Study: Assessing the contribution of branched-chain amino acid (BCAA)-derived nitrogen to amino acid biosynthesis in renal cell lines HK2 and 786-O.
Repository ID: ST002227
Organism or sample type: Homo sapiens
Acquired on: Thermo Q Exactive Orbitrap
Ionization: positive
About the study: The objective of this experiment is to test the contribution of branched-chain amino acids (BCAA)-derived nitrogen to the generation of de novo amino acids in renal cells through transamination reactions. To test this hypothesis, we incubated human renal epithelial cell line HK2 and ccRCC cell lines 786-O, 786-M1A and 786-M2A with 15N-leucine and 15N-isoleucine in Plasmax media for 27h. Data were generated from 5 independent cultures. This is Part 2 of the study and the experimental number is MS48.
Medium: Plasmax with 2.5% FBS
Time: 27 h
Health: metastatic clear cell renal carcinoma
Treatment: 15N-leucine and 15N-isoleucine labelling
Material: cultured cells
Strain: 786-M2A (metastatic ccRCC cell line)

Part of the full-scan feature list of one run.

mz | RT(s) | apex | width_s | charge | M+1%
621.318 | 962 | 1.1e5 | 9 | - | -
344.227 | 962 | 1.0e5 | 195 | - | -
123.040 | 963 | 8.3e5 | 244 | - | -
617.946 | 963 | 1.1e5 | 41 | - | -
618.321 | 965 | 1.5e5 | 10 | - | -
198.112 | 965 | 1.1e5 | 187 | - | -
202.068 | 966 | 1.3e5 | 121 | - | -
221.138 | 966 | 1.1e5 | 199 | - | -
715.887 | 966 | 1.0e5 | 14 | - | -
237.911 | 966 | 9.8e4 | 195 | - | -
199.179 | 967 | 9.3e4 | 201 | - | -
159.065 | 968 | 1.9e5 | 152 | - | -
156.102 | 968 | 1.0e5 | 201 | - | -
180.044 | 971 | 8.4e5 | 200 | - | -
128.107 | 971 | 1.1e5 | 191 | - | -
622.065 | 971 | 1.0e5 | 26 | - | -
109.101 | 972 | 1.5e5 | 195 | - | -
85.051 | 972 | 1.3e5 | 215 | - | -
180.101 | 976 | 1.1e5 | 206 | - | -
205.085 | 976 | 9.7e4 | 174 | - | -
161.096 | 976 | 9.2e4 | 122 | - | -
234.133 | 978 | 3.2e5 | 210 | - | -
618.819 | 979 | 1.9e5 | 18 | - | -
212.086 | 979 | 1.5e5 | 23 | - | -
157.028 | 980 | 2.3e5 | 192 | - | -
618.944 | 980 | 2.2e5 | 15 | - | -
618.445 | 980 | 1.5e5 | 46 | - | -
619.195 | 980 | 1.1e5 | 14 | - | -
707.220 | 980 | 1.1e5 | 15 | - | -
310.234 | 981 | 3.1e5 | 183 | - | -
158.081 | 981 | 1.5e5 | 202 | - | -
144.102 | 981 | 1.1e5 | 97 | - | -
240.170 | 981 | 1.0e5 | 156 | - | -
98.984 | 983 | 9.4e5 | 17 | - | -
344.034 | 983 | 4.1e5 | 205 | - | -
148.096 | 983 | 1.1e5 | 199 | - | -
328.984 | 983 | 9.0e4 | 193 | - | -
330.007 | 984 | 1.2e6 | 403 | - | -
253.179 | 984 | 2.9e5 | 214 | - | -
129.127 | 984 | 1.6e5 | 200 | - | -
618.198 | 985 | 8.8e4 | 27 | - | -
622.190 | 988 | 1.2e5 | 23 | - | -
250.987 | 988 | 9.0e4 | 160 | - | -
141.051 | 990 | 2.2e5 | 192 | - | -
140.021 | 990 | 1.4e5 | 258 | - | -
143.010 | 990 | 9.4e4 | 182 | - | -
202.180 | 992 | 2.1e5 | 356 | - | -
212.105 | 992 | 1.5e5 | 22 | - | -
207.159 | 993 | 1.8e5 | 197 | - | -
170.117 | 995 | 1.7e5 | 195 | - | -
622.064 | 995 | 1.0e5 | 9 | - | -
181.047 | 995 | 8.8e4 | 112 | - | -
174.992 | 998 | 2.5e5 | 394 | - | -
212.105 | 998 | 1.5e5 | 18 | - | -
165.067 | 998 | 1.0e5 | 187 | - | -
140.997 | 999 | 1.3e5 | 141 | - | -
236.896 | 999 | 9.1e4 | 99 | - | -
233.149 | 999 | 8.8e4 | 198 | - | -
112.120 | 1001 | 2.1e5 | 202 | - | -
332.278 | 1001 | 1.7e5 | 89 | - | -
188.091 | 1001 | 1.0e5 | 187 | - | -
112.112 | 1003 | 3.2e5 | 435 | - | -
710.502 | 1004 | 1.1e5 | 37 | - | -
252.996 | 1006 | 7.3e5 | 402 | - | -
332.004 | 1006 | 4.1e5 | 206 | - | -
147.162 | 1007 | 3.6e5 | 209 | - | -
116.002 | 1007 | 1.0e5 | 142 | - | -
328.010 | 1008 | 1.2e6 | 411 | - | -
223.096 | 1008 | 1.9e5 | 201 | - | -
374.062 | 1008 | 1.5e5 | 161 | - | -
709.789 | 1008 | 1.1e5 | 37 | - | -
131.106 | 1008 | 1.0e5 | 197 | - | -
372.065 | 1010 | 1.7e5 | 90 | - | -
181.028 | 1010 | 1.3e5 | 165 | - | -
223.050 | 1010 | 1.2e5 | 151 | - | -
622.065 | 1011 | 9.7e4 | 14 | - | -
279.158 | 1013 | 5.4e5 | 402 | - | -
706.793 | 1013 | 1.0e5 | 22 | - | -
154.058 | 1015 | 9.1e4 | 170 | - | -
132.076 | 1017 | 5.9e5 | 8 | - | -
182.023 | 1017 | 4.3e5 | 191 | - | -
162.112 | 1017 | 1.9e5 | 8 | - | -
166.046 | 1019 | 1.2e5 | 139 | - | -
251.054 | 1020 | 1.1e5 | 94 | - | -
143.106 | 1020 | 1.1e5 | 193 | - | -
88.075 | 1021 | 9.8e5 | 202 | - | -
177.054 | 1021 | 3.2e5 | 210 | - | -
250.999 | 1023 | 1.1e6 | 401 | - | -
98.984 | 1023 | 9.6e5 | 44 | - | -
306.253 | 1023 | 2.0e5 | 202 | - | -
212.063 | 1023 | 9.3e4 | 18 | - | -
212.105 | 1024 | 1.3e5 | 23 | - | -
132.102 | 1024 | 1.1e5 | 201 | - | -
169.085 | 1024 | 9.1e4 | 155 | - | -
329.025 | 1024 | 8.9e4 | 31 | - | -
212.086 | 1025 | 1.1e5 | 16 | - | -
236.149 | 1026 | 1.0e5 | 191 | - | -
127.111 | 1026 | 9.3e4 | 152 | - | -
136.075 | 1028 | 9.2e5 | 369 | - | -
236.112 | 1028 | 3.8e5 | 213 | - | -
